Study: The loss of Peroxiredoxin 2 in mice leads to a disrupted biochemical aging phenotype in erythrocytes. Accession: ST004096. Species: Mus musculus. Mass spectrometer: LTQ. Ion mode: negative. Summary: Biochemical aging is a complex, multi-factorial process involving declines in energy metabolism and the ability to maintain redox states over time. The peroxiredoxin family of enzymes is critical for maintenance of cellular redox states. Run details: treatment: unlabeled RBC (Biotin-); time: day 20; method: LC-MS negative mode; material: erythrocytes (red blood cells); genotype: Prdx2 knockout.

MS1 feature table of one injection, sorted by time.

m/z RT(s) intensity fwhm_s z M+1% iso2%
772.5 371 2.5e3 4 - - -
212.2 371 1.1e4 22 - - -
817.5 371 1.0e4 8 - - -
731.5 371 9.5e3 2 - - -
399.8 371 8.0e3 3 - - -
196.1 371 7.7e3 21 - - -
326.5 371 7.0e3 4 - - -
748.5 371 6.9e3 3 - - -
566.6 371 6.3e3 3 - - -
735.1 371 6.1e3 5 - - -
369.2 371 6.1e3 4 - - -
453.5 371 5.8e3 3 - - -
370.4 371 5.8e3 5 - - -
721.8 371 5.8e3 3 - - -
385.3 371 4.7e3 4 - - -
953.5 371 3.9e3 4 - - -
492.8 371 3.8e3 2 - - -
536.7 371 3.0e3 9 - - -
674.7 371 2.9e3 5 - - -
675.9 371 2.8e3 2 - - -
552.6 372 1.5e4 4 1 51 -
381.4 372 1.2e4 4 - - -
373.6 372 1.0e4 6 - - -
666.8 372 5.8e3 6 - - -
443.2 372 5.7e3 5 - - -
477.4 372 5.6e3 2 - - -
915.7 372 5.1e3 3 - - -
427.5 372 4.8e3 5 - - -
273.2 372 4.7e3 4 - - -
781.4 372 4.7e3 3 - - -
412.5 372 4.4e3 7 - - -
218.0 372 3.1e3 4 - - -
460.6 372 9.0e3 3 - - -
901.4 372 8.9e3 6 1 88 -
720.7 372 6.9e3 4 - - -
882.6 372 6.8e3 3 - - -
431.3 372 5.7e3 4 - - -
890.4 372 5.7e3 2 - - -
421.3 372 5.6e3 11 - - -
194.1 372 5.1e3 7 - - -
393.3 372 5.0e3 5 - - -
456.3 372 4.4e3 4 - - -
842.6 372 4.0e3 4 - - -
619.6 372 3.8e3 3 - - -
474.3 373 5.4e3 6 - - -
841.8 373 4.4e3 6 - - -
706.9 373 3.9e3 2 - - -
434.5 373 3.8e3 5 - - -
765.6 373 3.0e3 6 - - -
376.2 373 2.9e3 3 - - -
734.7 373 2.8e3 5 - - -
652.8 373 2.6e3 5 - - -
740.9 373 2.6e3 2 - - -
845.6 373 7.7e3 4 - - -
802.5 373 6.4e3 16 - - -
707.7 373 5.4e3 5 - - -
268.3 373 4.3e3 10 - - -
640.2 373 3.5e3 3 - - -
644.7 373 3.5e3 5 - - -
723.3 373 3.5e3 2 - - -
356.6 373 7.6e3 3 - - -
844.5 373 7.3e3 4 - - -
230.1 373 6.6e3 16 - - -
882.0 373 6.4e3 3 - - -
694.2 373 4.7e3 5 - - -
414.1 373 4.3e3 3 - - -
879.5 373 3.5e3 5 - - -
494.5 373 2.5e3 5 - - -
104.2 374 1.4e4 42 - - -
242.3 374 1.3e4 3 - - -
131.2 374 1.3e4 38 - - -
888.6 374 5.9e3 5 - - -
867.0 374 5.8e3 3 - - -
192.2 374 5.1e3 18 - - -
401.2 374 5.0e3 2 - - -
589.6 374 4.9e3 4 1 53 -
807.2 374 4.6e3 3 - - -
780.5 374 4.2e3 5 - - -
323.5 374 3.8e3 5 - - -
296.3 374 3.6e3 5 - - -
742.5 374 3.3e3 7 - - -
777.5 374 3.3e3 4 - - -
304.3 374 3.0e3 13 - - -
449.5 374 2.5e3 4 - - -
868.2 374 1.3e4 3 - - -
830.5 374 1.0e4 4 - - -
877.6 374 9.9e3 6 - - -
464.4 374 9.3e3 7 - - -
399.4 374 9.0e3 7 - - -
889.3 374 6.6e3 7 - - -
775.5 374 5.7e3 5 - - -
376.9 374 3.3e3 8 - - -
274.8 374 3.2e3 4 - - -
495.4 374 2.7e3 5 - - -
407.4 375 8.9e3 5 - - -
324.4 375 7.4e3 3 - - -
357.3 375 6.4e3 3 - - -
774.6 375 6.4e3 13 - - -
849.4 375 6.2e3 2 1 34 -
695.1 375 5.2e3 4 - - -
